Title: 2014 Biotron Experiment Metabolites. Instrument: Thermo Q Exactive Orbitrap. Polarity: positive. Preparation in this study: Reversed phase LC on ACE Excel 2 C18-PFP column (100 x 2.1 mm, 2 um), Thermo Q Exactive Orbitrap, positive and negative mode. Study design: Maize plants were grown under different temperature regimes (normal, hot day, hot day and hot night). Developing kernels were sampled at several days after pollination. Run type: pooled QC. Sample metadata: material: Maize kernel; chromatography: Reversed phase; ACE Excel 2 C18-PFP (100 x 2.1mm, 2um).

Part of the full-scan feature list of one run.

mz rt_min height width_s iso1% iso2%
83.081 13.68 1.7e5 2 - -
297.242 13.68 9.0e4 7 - -
333.204 13.68 8.6e4 8 - -
89.072 13.68 4.5e4 13 - -
83.069 13.69 1.5e5 1 - -
110.061 13.69 8.5e4 210 - -
337.105 13.69 5.5e5 4 19 -
313.236 13.69 2.2e5 7 20 -
149.060 13.69 1.8e5 4 - -
83.082 13.70 1.7e5 1 - -
291.253 13.70 1.0e5 4 24 -
89.507 13.70 1.8e5 5 - -
308.279 13.70 1.6e5 4 21 -
315.123 13.70 7.4e4 4 - -
101.061 13.70 6.6e4 2 - -
332.149 13.70 4.9e4 5 - -
319.225 13.70 4.7e4 5 - -
307.224 13.71 8.1e4 4 - -
75.056 13.72 4.9e4 122 - -
454.329 13.72 4.7e4 6 - -
285.242 13.72 4.3e4 4 - -
270.243 13.72 9.7e4 4 - -
292.225 13.72 9.7e4 4 - -
499.314 13.74 1.5e5 4 28 -
444.310 13.74 1.5e5 4 - -
457.304 13.75 3.0e5 4 22 -
430.293 13.75 9.6e4 4 - -
89.507 13.76 1.5e5 3 - -
101.061 13.76 8.7e4 2 - -
81.521 13.77 4.2e5 3 - -
247.227 13.78 2.1e5 5 18 -
269.209 13.78 2.0e5 5 - -
72.045 13.80 7.0e4 77 - -
94.041 13.80 6.4e4 73 - -
362.266 13.80 4.7e4 5 - -
170.096 13.81 1.4e5 4 - -
251.128 13.82 4.8e4 4 - -
83.081 13.82 1.8e5 3 - -
101.060 13.82 7.1e4 3 - -
159.138 13.82 6.7e4 7 - -
90.507 13.83 6.4e4 22 - -
86.097 13.83 7.7e4 25 - -
331.236 13.83 5.5e4 5 - -
83.069 13.84 1.8e5 10 - -
316.284 13.84 1.1e5 5 26 -
132.036 13.84 5.2e4 24 - -
101.083 13.84 4.8e4 10 - -
354.311 13.85 5.1e5 5 24 -
341.316 13.86 1.4e5 4 - -
327.301 13.86 1.3e5 4 26 -
334.215 13.86 1.1e5 4 - -
394.329 13.86 4.7e4 5 - -
372.348 13.86 4.9e4 5 - -
89.507 13.87 1.7e5 2 - -
388.283 13.87 5.1e4 9 - -
277.216 13.88 4.5e4 15 - -
107.061 13.88 4.3e4 24 - -
373.271 13.88 6.4e4 17 - -
271.227 13.89 1.5e5 16 - -
335.219 13.90 1.2e5 8 20 -
330.264 13.90 7.7e4 5 - -
123.056 13.90 5.7e4 67 - -
211.206 13.90 4.9e4 8 - -
151.087 13.90 4.7e4 93 - -
110.522 13.90 2.4e5 30 - -
86.097 13.90 8.1e4 6 - -
279.102 13.91 1.5e5 4 22 -
101.061 13.91 7.9e4 3 - -
251.070 13.92 6.2e4 4 - -
89.507 13.92 1.9e5 2 - -
286.238 13.93 7.0e4 4 - -
291.193 13.93 5.6e4 4 - -
240.232 13.93 2.2e5 26 - -
101.083 13.96 5.1e4 9 - -
89.507 13.96 2.0e5 6 - -
204.138 13.97 1.2e5 4 - -
83.071 13.97 1.0e5 3 - -
311.221 13.97 8.5e4 8 - -
333.204 13.97 4.3e4 10 - -
81.521 13.98 3.2e5 9 - -
309.254 13.98 7.8e4 6 - -
331.236 13.99 5.6e4 6 - -
83.050 13.99 5.2e4 3 - -
83.053 14.00 1.9e5 6 - -
83.081 14.00 1.9e5 5 - -
101.060 14.00 8.5e4 4 - -
308.222 14.00 6.6e4 10 - -
83.069 14.01 1.9e5 6 - -
83.041 14.02 1.9e5 7 - -
319.243 14.02 1.8e5 6 - -
341.317 14.02 7.3e4 5 - -
83.045 14.02 8.5e4 17 - -
445.257 14.03 5.0e4 5 - -
270.243 14.04 8.4e4 4 - -
327.301 14.04 7.4e4 4 - -
405.263 14.04 4.6e4 5 - -
295.227 14.05 2.6e5 30 25 -
308.089 14.05 1.6e5 7 18 -
209.154 14.05 1.4e5 4 - -
83.081 14.05 1.9e5 6 - -
